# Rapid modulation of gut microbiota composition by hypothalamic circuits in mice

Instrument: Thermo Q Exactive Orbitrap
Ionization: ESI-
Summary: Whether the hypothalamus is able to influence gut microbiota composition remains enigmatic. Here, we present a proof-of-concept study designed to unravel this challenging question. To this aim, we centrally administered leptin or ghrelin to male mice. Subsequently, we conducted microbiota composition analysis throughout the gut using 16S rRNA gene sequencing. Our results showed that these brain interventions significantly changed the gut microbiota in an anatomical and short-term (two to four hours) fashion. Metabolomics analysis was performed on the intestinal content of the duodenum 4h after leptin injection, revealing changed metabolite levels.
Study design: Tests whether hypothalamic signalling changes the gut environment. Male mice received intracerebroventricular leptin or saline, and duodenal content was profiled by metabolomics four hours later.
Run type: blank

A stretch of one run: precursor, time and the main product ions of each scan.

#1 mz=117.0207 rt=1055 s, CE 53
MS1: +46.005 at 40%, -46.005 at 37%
51.4684	17
67.0725	17
72.3879	20
73.0298	100
73.8054	19
91.9917	93
109.4291	20

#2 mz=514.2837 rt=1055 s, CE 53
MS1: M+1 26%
53.9769	12
79.9577	86
91.9882	33
91.9940	33
166.9256	18
200.8112	21
258.8667	16
432.3510	19
514.2849	100

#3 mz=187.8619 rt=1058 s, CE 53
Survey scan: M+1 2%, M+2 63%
61.9883	100
141.8694	63
159.8800	39
187.8620	7

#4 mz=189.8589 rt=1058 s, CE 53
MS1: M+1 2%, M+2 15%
61.9883	100
143.8665	64
161.8771	48
189.8593	6

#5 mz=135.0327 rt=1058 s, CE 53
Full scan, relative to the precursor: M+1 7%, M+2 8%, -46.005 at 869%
65.0145	48
89.0250	40
91.9904	18
92.0262	100
135.0325	56

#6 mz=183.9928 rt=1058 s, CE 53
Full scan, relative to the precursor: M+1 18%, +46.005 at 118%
68.9959	100
69.9993	31
91.9888	15
91.9936	15
113.9902	19
129.8629	10
181.0758	9

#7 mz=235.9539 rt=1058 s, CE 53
51.7995	7
58.8466	8
61.9883	100
67.4555	8
74.3725	8
101.5035	8
106.6895	8
115.3145	9
120.3561	9
154.0630	8
226.6846	9

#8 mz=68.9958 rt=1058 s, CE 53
54.5121	87
56.4755	100
58.8959	99
61.0361	97
66.9456	95

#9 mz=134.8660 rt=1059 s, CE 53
65.0145	35
89.0252	24
92.0262	86
126.8791	14
134.8669	100

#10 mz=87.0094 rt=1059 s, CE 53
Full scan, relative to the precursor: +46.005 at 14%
54.0255	82
75.5051	91
76.0765	98
84.6516	100

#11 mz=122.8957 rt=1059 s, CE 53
52.0508	69
55.0593	66
56.0868	66
59.0452	94
68.9576	72
73.9869	75
74.0087	77
75.0383	80
76.9983	80
81.9268	79
86.0898	99
97.1320	92
113.1344	82
122.8956	100

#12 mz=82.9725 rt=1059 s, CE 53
50.6546	100
